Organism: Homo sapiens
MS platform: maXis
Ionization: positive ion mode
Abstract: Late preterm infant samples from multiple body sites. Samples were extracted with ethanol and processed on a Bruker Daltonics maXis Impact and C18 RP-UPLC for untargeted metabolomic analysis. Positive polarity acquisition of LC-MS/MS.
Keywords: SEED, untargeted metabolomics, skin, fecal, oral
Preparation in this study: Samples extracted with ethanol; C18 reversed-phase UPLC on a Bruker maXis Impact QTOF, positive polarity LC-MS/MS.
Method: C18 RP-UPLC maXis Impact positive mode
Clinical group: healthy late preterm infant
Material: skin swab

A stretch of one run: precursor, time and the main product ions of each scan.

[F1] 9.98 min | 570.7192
{"Mz": [155.079, 161.086, 174.073, 175.070, 183.074, 203.093, 204.098, 209.036, 232.112, 249.062, 251.058, 261.135, 289.097, 319.187, 337.107, 365.144, 371.245, 389.246, 423.189, 438.288, 447.297, 481.227, 505.334, 506.339, 525.848, 541.272, 563.379, 568.712, 570.718],
 "i": [1, 1, 5, 3, 1, 4, 1, 1, 4, 3, 2, 1, 1, 1, 1, 2, 2, 2, 1, 1, 1, 2, 2, 1, 1, 1, 2, 1, 100]}

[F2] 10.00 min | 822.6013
{"Mz": [59.051, 60.053, 79.064, 87.044, 99.081, 101.097, 108.086, 115.076, 116.076, 117.091, 118.094, 135.103, 137.107, 157.123, 158.129, 159.137, 166.127, 173.120, 175.134, 176.140, 195.149, 204.157, 215.165, 231.159, 233.174, 234.173, 251.185, 262.200, 291.217, 309.228, 310.237, 349.263, 350.248, 367.268, 425.311, 483.353],
 "i": [4, 3, 5, 25, 27, 3, 71, 45, 5, 100, 7, 3, 37, 43, 4, 10, 17, 7, 78, 5, 8, 6, 6, 4, 45, 7, 6, 3, 10, 3, 4, 8, 3, 9, 12, 6]}

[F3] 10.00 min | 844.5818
{"Mz": [115.075, 117.091, 157.100, 157.121, 175.133, 186.123, 233.173, 244.168, 313.196, 331.210, 337.107, 371.244, 389.238, 447.289, 505.338, 506.342, 563.385, 621.421, 622.426, 677.449, 679.463, 680.462, 735.493, 737.505, 795.547, 842.566, 844.583],
 "i": [1, 2, 1, 1, 1, 1, 1, 1, 1, 1, 1, 1, 1, 2, 1, 1, 1, 2, 1, 1, 2, 1, 1, 2, 1, 1, 100]}

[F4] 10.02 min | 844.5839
{"Mz": [99.081, 115.076, 117.090, 157.104, 157.124, 175.131, 186.125, 206.142, 233.172, 244.166, 337.106, 365.135, 389.252, 447.291, 505.337, 506.336, 563.378, 621.418, 622.417, 679.457, 680.456, 737.507, 795.539, 796.561, 842.588, 844.583],
 "i": [1, 1, 1, 1, 1, 1, 1, 1, 1, 1, 1, 1, 1, 1, 1, 1, 2, 2, 1, 1, 1, 1, 1, 1, 1, 100]}

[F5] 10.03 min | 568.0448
{"Mz": [155.079, 174.075, 175.070, 203.095, 204.096, 232.118, 249.044, 249.065, 251.056, 261.137, 281.299, 282.283, 299.301, 307.106, 310.311, 311.322, 327.337, 328.184, 438.283, 447.289, 481.228, 483.235],
 "i": [42, 94, 53, 93, 27, 52, 24, 30, 26, 53, 23, 90, 23, 34, 100, 24, 30, 22, 26, 30, 29, 29]}

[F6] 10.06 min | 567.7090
{"Mz": [117.094, 155.078, 174.073, 175.070, 203.093, 232.113, 233.110, 247.047, 249.061, 261.133, 282.281, 310.314, 327.349, 409.266, 565.336],
 "i": [39, 64, 84, 45, 79, 91, 42, 47, 71, 71, 100, 66, 32, 41, 35]}

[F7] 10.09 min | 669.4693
{"Mz": [365.138, 667.398, 669.467],
 "i": [4, 9, 100]}

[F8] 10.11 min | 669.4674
{"Mz": [115.115, 325.201, 337.107, 365.134, 667.396, 669.466],
 "i": [4, 5, 5, 5, 17, 100]}

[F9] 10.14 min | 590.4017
{"Mz": [115.079, 117.091, 232.114, 233.118, 249.064, 261.137, 389.254, 409.266, 438.287, 447.282, 467.812, 505.306, 505.339, 563.381, 590.401],
 "i": [1, 1, 2, 1, 3, 2, 2, 1, 1, 2, 1, 1, 2, 3, 100]}

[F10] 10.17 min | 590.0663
{"Mz": [115.075, 117.091, 155.079, 156.075, 174.072, 175.071, 175.132, 203.093, 209.032, 232.110, 233.111, 249.066, 251.058, 261.137, 262.132, 290.156, 365.142, 371.243, 380.251, 389.254, 409.273, 423.199, 438.294, 447.296, 481.231, 483.229, 540.275, 541.267, 563.378, 590.065],
 "i": [1, 2, 2, 1, 4, 3, 1, 3, 1, 3, 1, 2, 1, 2, 1, 1, 1, 1, 1, 1, 1, 1, 1, 2, 1, 1, 1, 1, 2, 100]}

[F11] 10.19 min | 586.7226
{"Mz": [117.091, 155.080, 174.071, 175.069, 175.133, 203.093, 204.090, 232.113, 233.113, 249.062, 261.137, 331.205, 371.240, 380.244, 380.747, 389.253, 390.259, 409.263, 409.765, 429.281, 438.290, 438.787, 439.288, 447.294, 448.298, 467.310, 467.814, 496.330, 496.833, 505.335, 506.340, 525.858, 554.873, 558.021, 563.377],
 "i": [42, 78, 100, 60, 48, 74, 45, 74, 90, 64, 34, 39, 42, 76, 40, 69, 53, 53, 34, 47, 62, 83, 43, 93, 34, 42, 82, 52, 57, 44, 42, 37, 35, 93, 59]}

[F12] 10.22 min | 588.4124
{"Mz": [117.092, 155.076, 174.071, 175.068, 203.094, 232.115, 233.111, 249.069, 251.060, 261.135, 313.203, 365.148, 380.246, 389.261, 409.270, 423.186, 429.291, 438.289, 447.296, 467.312, 481.230, 505.329, 539.278, 558.019, 563.379, 586.042],
 "i": [27, 38, 77, 35, 100, 84, 46, 18, 27, 58, 20, 21, 32, 25, 24, 23, 24, 24, 47, 74, 21, 34, 22, 66, 51, 37]}

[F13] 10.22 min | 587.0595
{"Mz": [115.071, 117.089, 155.077, 174.072, 175.068, 203.092, 232.114, 233.112, 249.061, 251.057, 261.136, 262.135, 290.157, 313.200, 331.216, 380.242, 389.251, 390.256, 409.268, 409.763, 423.192, 438.294, 438.796, 447.293, 467.311, 467.811, 505.330, 541.263, 558.023, 563.377, 583.893],
 "i": [55, 34, 62, 78, 38, 61, 90, 65, 54, 27, 52, 35, 39, 45, 39, 38, 76, 31, 46, 54, 29, 43, 30, 92, 45, 45, 46, 28, 100, 41, 30]}

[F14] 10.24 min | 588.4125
{"Mz": [115.073, 117.090, 155.078, 174.073, 175.070, 184.079, 194.111, 203.092, 204.091, 209.031, 232.114, 233.114, 249.063, 261.135, 262.128, 290.159, 291.154, 313.201, 331.208, 365.148, 389.252, 413.981, 423.187, 438.282, 447.293, 467.807, 481.231, 505.341, 539.267, 558.019, 563.380, 585.424, 586.052],
 "i": [13, 30, 45, 100, 26, 13, 14, 53, 38, 13, 71, 24, 38, 38, 20, 23, 18, 25, 19, 16, 28, 16, 17, 20, 29, 16, 19, 16, 15, 69, 22, 16, 29]}

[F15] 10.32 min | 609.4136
{"Mz": [117.089, 174.069, 175.138, 203.094, 233.108, 261.137, 342.223, 351.224, 380.245, 389.261, 400.250, 409.272, 438.289, 447.302, 505.340, 563.369, 609.412],
 "i": [2, 2, 2, 3, 2, 2, 2, 2, 2, 2, 2, 2, 2, 2, 3, 2, 100]}

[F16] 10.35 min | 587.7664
{"Mz": [79.065, 87.045, 99.080, 100.085, 101.095, 108.087, 115.076, 117.090, 137.107, 155.081, 157.122, 173.119, 175.134, 176.133, 233.176, 475.993, 558.019, 586.037],
 "i": [18, 80, 61, 11, 19, 31, 43, 100, 14, 10, 62, 12, 94, 11, 35, 17, 52, 27]}

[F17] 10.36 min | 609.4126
{"Mz": [108.086, 115.077, 117.091, 155.079, 174.071, 175.073, 175.134, 203.097, 204.093, 251.059, 261.142, 351.231, 371.242, 389.249, 438.289, 447.292, 467.308, 467.808, 496.332, 505.331, 563.353, 563.381, 609.411],
 "i": [1, 1, 1, 1, 2, 1, 1, 2, 1, 1, 1, 1, 1, 3, 2, 2, 1, 1, 1, 2, 1, 1, 100]}

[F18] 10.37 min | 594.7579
{"Mz": [81.033, 87.044, 99.080, 101.096, 108.086, 115.074, 117.091, 137.107, 157.123, 166.129, 175.135, 186.123, 195.148, 215.167, 233.175, 255.159, 291.218, 313.200, 331.208, 371.241, 387.236, 389.252, 429.280, 430.287, 445.282, 446.278, 447.291, 448.292, 487.326, 503.317, 505.336, 506.339, 545.370, 561.357, 563.375, 564.376],
 "i": [12, 42, 26, 9, 100, 35, 64, 27, 45, 35, 42, 11, 19, 7, 27, 12, 7, 14, 16, 15, 7, 42, 10, 7, 17, 8, 58, 11, 8, 10, 41, 14, 7, 16, 39, 9]}

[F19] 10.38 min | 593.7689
{"Mz": [79.066, 81.031, 87.044, 99.080, 101.095, 108.086, 115.075, 117.091, 137.106, 157.121, 166.128, 175.133, 176.136, 195.148, 224.171, 233.175, 291.219, 313.204, 331.216, 371.245, 387.239, 389.253, 390.254, 429.279, 445.278, 447.293, 448.297, 503.319, 505.335, 506.340, 545.365, 561.357, 563.375, 564.381, 590.405, 590.732],
 "i": [13, 16, 30, 19, 11, 83, 40, 100, 59, 47, 33, 88, 11, 12, 12, 35, 16, 15, 18, 19, 14, 54, 14, 13, 22, 61, 15, 19, 40, 17, 15, 12, 38, 15, 29, 13]}

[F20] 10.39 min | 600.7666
{"Mz": [115.076, 117.092, 157.104, 175.132, 186.124, 233.175, 313.201, 322.204, 331.205, 350.221, 351.227, 371.241, 380.246, 380.750, 387.233, 389.252, 390.254, 400.264, 409.266, 409.766, 429.287, 438.289, 438.786, 445.282, 447.293, 448.296, 466.300, 467.307, 467.813, 496.332, 496.834, 503.322, 505.336, 506.345, 525.356, 563.377],
 "i": [21, 44, 21, 33, 19, 21, 25, 14, 20, 17, 38, 29, 54, 20, 14, 85, 21, 17, 77, 43, 18, 74, 32, 16, 100, 16, 19, 57, 36, 34, 19, 17, 43, 14, 23, 41]}

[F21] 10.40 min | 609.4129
{"Mz": [115.076, 117.090, 155.077, 174.072, 175.131, 203.093, 204.091, 232.115, 233.115, 249.063, 261.138, 262.129, 307.105, 331.210, 351.224, 371.244, 389.249, 409.266, 409.772, 438.786, 447.292, 467.311, 496.331, 496.822, 505.335, 539.272, 563.372, 609.413],
 "i": [1, 2, 1, 2, 1, 2, 1, 1, 1, 1, 1, 1, 1, 1, 1, 1, 2, 1, 1, 1, 3, 2, 1, 1, 3, 1, 1, 100]}

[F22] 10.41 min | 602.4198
{"Mz": [115.075, 117.091, 157.102, 175.133, 186.124, 233.174, 313.199, 331.209, 351.225, 371.242, 380.247, 380.747, 387.238, 389.252, 390.256, 408.260, 409.266, 409.770, 438.287, 438.789, 445.276, 447.294, 448.298, 467.311, 467.809, 495.319, 496.329, 496.836, 503.317, 505.338, 525.351, 545.366, 561.359, 563.379, 564.377, 583.397],
 "i": [21, 49, 28, 39, 30, 21, 18, 36, 36, 31, 75, 25, 26, 76, 28, 19, 81, 40, 95, 39, 27, 100, 29, 68, 36, 20, 51, 31, 24, 54, 40, 20, 19, 41, 19, 20]}

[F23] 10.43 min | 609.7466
{"Mz": [115.079, 117.093, 155.081, 174.073, 175.068, 175.135, 203.093, 204.089, 232.110, 233.113, 249.065, 261.134, 307.103, 313.192, 365.152, 371.243, 380.249, 389.251, 390.249, 409.268, 438.283, 438.787, 447.291, 467.311, 496.330, 505.335, 506.340, 563.380, 564.384, 609.747],
 "i": [1, 1, 1, 1, 1, 1, 1, 1, 1, 1, 2, 1, 1, 1, 1, 1, 1, 2, 1, 1, 1, 1, 2, 1, 2, 2, 1, 2, 1, 100]}

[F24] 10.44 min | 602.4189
{"Mz": [117.091, 157.106, 175.134, 186.126, 203.095, 233.175, 313.200, 322.203, 331.209, 342.221, 351.224, 351.730, 371.240, 380.246, 380.750, 389.251, 409.268, 409.768, 438.288, 438.789, 447.293, 448.295, 467.309, 467.809, 487.328, 496.330, 496.831, 503.318, 505.336, 525.352, 525.855, 545.362, 554.370, 563.375, 583.395, 599.733],
 "i": [42, 14, 33, 16, 15, 23, 28, 20, 34, 25, 37, 17, 35, 59, 24, 61, 62, 33, 76, 38, 100, 19, 67, 26, 14, 37, 31, 18, 47, 27, 14, 15, 16, 22, 14, 16]}

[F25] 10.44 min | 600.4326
{"Mz": [115.078, 117.091, 157.101, 157.124, 175.133, 186.123, 255.158, 313.199, 331.209, 342.218, 351.223, 351.729, 371.240, 380.247, 380.745, 389.252, 390.255, 408.265, 409.269, 409.770, 438.288, 438.789, 445.281, 447.294, 448.299, 466.301, 467.308, 467.810, 487.322, 496.330, 496.833, 505.334, 525.350, 525.854, 554.370, 563.376],
 "i": [16, 44, 25, 17, 39, 34, 17, 31, 28, 23, 43, 16, 40, 92, 32, 73, 22, 16, 58, 28, 100, 35, 18, 91, 26, 17, 67, 33, 16, 51, 21, 48, 35, 27, 23, 43]}

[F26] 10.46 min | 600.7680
{"Mz": [115.075, 117.090, 157.104, 157.122, 175.133, 186.124, 233.176, 313.201, 322.206, 331.213, 342.220, 351.228, 371.242, 380.245, 380.750, 387.236, 389.251, 400.262, 409.270, 409.769, 429.285, 438.288, 438.791, 445.272, 447.294, 448.297, 467.311, 467.809, 496.330, 496.828, 505.335, 506.337, 525.352, 525.852, 545.873, 563.376],
 "i": [19, 52, 26, 23, 38, 26, 25, 49, 18, 39, 29, 55, 27, 66, 28, 20, 89, 19, 75, 34, 17, 86, 33, 19, 94, 29, 100, 41, 50, 27, 48, 21, 46, 19, 18, 37]}

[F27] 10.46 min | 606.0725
{"Mz": [117.092, 155.078, 157.125, 174.074, 175.134, 203.093, 204.091, 232.114, 233.174, 249.064, 261.132, 290.152, 313.201, 331.208, 371.239, 380.247, 380.745, 389.251, 390.250, 409.264, 409.768, 438.286, 438.789, 445.277, 447.294, 448.296, 467.306, 467.817, 468.309, 496.834, 497.328, 505.336, 506.342, 525.348, 563.379, 603.409],
 "i": [41, 28, 23, 59, 23, 46, 24, 42, 23, 40, 36, 23, 38, 44, 33, 66, 40, 75, 22, 66, 43, 55, 45, 24, 100, 31, 59, 31, 34, 37, 23, 49, 29, 33, 62, 22]}

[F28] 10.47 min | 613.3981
{"Mz": [108.086, 174.072, 175.134, 505.333, 609.410, 609.745, 610.081, 610.417, 610.751, 611.085],
 "i": [3, 3, 2, 2, 7, 48, 100, 55, 13, 7]}

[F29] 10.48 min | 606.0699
{"Mz": [99.079, 117.090, 155.079, 157.102, 174.072, 175.072, 175.133, 203.093, 204.091, 232.115, 249.060, 261.135, 331.211, 342.219, 351.228, 380.246, 380.749, 389.253, 409.265, 409.772, 410.270, 438.290, 438.789, 439.291, 447.299, 448.302, 467.305, 467.809, 496.328, 496.834, 505.337, 506.340, 563.371, 603.413, 604.416],
 "i": [27, 60, 48, 29, 62, 44, 41, 59, 30, 94, 25, 41, 45, 32, 40, 61, 38, 100, 40, 66, 38, 71, 44, 30, 99, 36, 37, 43, 65, 65, 68, 27, 46, 30, 27]}

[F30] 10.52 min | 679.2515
{"Mz": [272.868, 288.880, 290.873, 337.008, 337.105, 338.109, 365.137, 366.142, 367.144, 677.414],
 "i": [3, 4, 5, 3, 56, 15, 100, 26, 4, 7]}

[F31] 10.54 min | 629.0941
{"Mz": [115.076, 117.090, 174.071, 175.134, 233.173, 249.063, 261.137, 307.108, 380.250, 387.237, 389.246, 409.774, 438.284, 447.292, 448.297, 481.239, 496.360, 505.340, 525.344, 554.367, 563.369, 619.408, 621.417, 622.424, 625.042, 627.410, 629.094],
 "i": [1, 2, 1, 1, 1, 1, 1, 1, 2, 1, 3, 1, 2, 3, 1, 1, 1, 2, 2, 1, 2, 1, 3, 2, 1, 1, 100]}

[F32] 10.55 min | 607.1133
{"Mz": [59.053, 87.044, 99.079, 108.087, 115.075, 117.090, 155.078, 157.124, 174.074, 175.068, 175.133, 186.125, 203.096, 215.169, 232.114, 233.174, 389.240, 447.290, 505.327, 605.423],
 "i": [19, 54, 61, 21, 77, 100, 22, 54, 38, 21, 72, 20, 37, 19, 28, 34, 24, 48, 25, 21]}

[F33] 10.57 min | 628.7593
{"Mz": [115.074, 117.092, 174.072, 175.072, 186.118, 203.094, 233.111, 233.177, 249.063, 261.131, 351.224, 371.246, 380.249, 389.254, 400.259, 409.273, 423.191, 438.291, 447.294, 448.305, 467.308, 467.810, 496.323, 496.830, 503.319, 505.331, 563.377, 583.387, 621.423, 622.433, 628.762],
 "i": [1, 2, 2, 1, 1, 1, 1, 1, 1, 1, 1, 1, 2, 3, 1, 2, 1, 2, 2, 1, 2, 1, 2, 1, 1, 2, 2, 1, 2, 1, 100]}

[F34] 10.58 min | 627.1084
{"Mz": [115.075, 117.092, 155.081, 157.122, 174.071, 175.135, 203.095, 233.115, 251.060, 331.208, 380.746, 389.249, 409.276, 409.783, 438.293, 447.291, 467.312, 467.813, 496.331, 496.831, 505.334, 506.342, 525.346, 542.011, 560.024, 563.375, 621.414, 623.027, 624.034, 624.370, 625.036],
 "i": [6, 9, 7, 3, 10, 4, 6, 4, 3, 5, 3, 6, 4, 4, 4, 8, 6, 4, 8, 4, 7, 3, 4, 11, 3, 8, 6, 8, 100, 4, 16]}

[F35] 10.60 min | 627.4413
{"Mz": [117.091, 155.079, 157.104, 174.072, 175.070, 175.135, 186.124, 203.093, 215.145, 232.113, 261.135, 307.105, 331.213, 351.226, 371.240, 380.247, 380.752, 389.254, 409.268, 438.289, 438.796, 447.290, 467.309, 496.331, 496.840, 505.334, 525.357, 542.013, 563.376, 621.419, 624.034, 625.035],
 "i": [13, 11, 6, 13, 6, 10, 9, 13, 7, 23, 8, 7, 8, 16, 9, 11, 6, 14, 15, 11, 7, 23, 9, 7, 6, 20, 9, 11, 16, 16, 100, 15]}

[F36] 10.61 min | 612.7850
{"Mz": [79.065, 87.044, 99.080, 108.086, 115.076, 117.090, 137.106, 157.106, 157.123, 166.127, 175.135, 176.135, 186.124, 195.150, 233.174, 291.218, 313.197, 331.210, 349.260, 371.246, 389.250, 390.248, 429.284, 445.273, 447.293, 448.296, 487.321, 503.318, 505.333, 561.360, 563.376, 564.376, 609.410, 609.746, 610.079, 610.416],
 "i": [9, 66, 28, 100, 49, 73, 48, 16, 39, 35, 69, 10, 23, 18, 43, 14, 11, 21, 9, 20, 35, 11, 10, 10, 66, 17, 18, 16, 34, 10, 38, 12, 26, 64, 25, 11]}

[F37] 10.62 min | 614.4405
{"Mz": [59.052, 79.067, 81.032, 87.044, 99.080, 108.085, 115.075, 117.091, 137.107, 157.105, 157.122, 166.127, 175.133, 176.137, 177.124, 186.123, 195.150, 215.142, 215.165, 233.175, 291.218, 313.195, 331.209, 371.241, 387.238, 389.251, 429.282, 445.282, 447.294, 448.295, 487.328, 503.321, 505.335, 506.338, 561.361, 563.380],
 "i": [7, 8, 8, 34, 29, 100, 28, 70, 33, 19, 37, 21, 53, 7, 7, 12, 13, 8, 11, 43, 12, 11, 15, 10, 11, 45, 9, 10, 37, 12, 13, 13, 34, 12, 10, 40]}

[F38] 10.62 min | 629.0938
{"Mz": [117.092, 157.123, 174.073, 175.135, 186.124, 203.092, 204.091, 233.110, 233.177, 247.050, 249.065, 313.198, 331.210, 351.225, 365.152, 380.246, 389.253, 409.268, 409.771, 438.289, 438.788, 445.276, 447.295, 467.310, 496.329, 496.830, 505.335, 506.344, 563.379, 564.379, 621.420, 629.094],
 "i": [1, 1, 1, 1, 1, 1, 1, 1, 1, 1, 1, 1, 1, 1, 1, 1, 3, 2, 1, 3, 1, 1, 3, 2, 2, 1, 2, 1, 3, 1, 2, 100]}

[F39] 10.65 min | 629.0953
{"Mz": [117.091, 157.122, 174.073, 175.070, 175.132, 203.093, 204.091, 232.113, 261.135, 313.198, 329.178, 331.208, 342.215, 351.226, 371.241, 380.246, 380.750, 389.251, 390.254, 409.266, 409.768, 438.289, 438.789, 447.293, 448.298, 467.309, 467.810, 496.333, 505.333, 563.377, 621.420, 622.427, 629.094],
 "i": [1, 1, 1, 1, 1, 1, 1, 2, 1, 1, 1, 1, 1, 1, 1, 1, 1, 2, 1, 2, 1, 2, 1, 3, 1, 2, 1, 1, 2, 2, 3, 1, 100]}

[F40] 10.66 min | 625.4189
{"Mz": [393.971, 455.988, 475.993, 477.990, 540.006, 541.010, 558.017, 622.029, 623.032],
 "i": [2, 2, 3, 4, 12, 2, 4, 100, 25]}
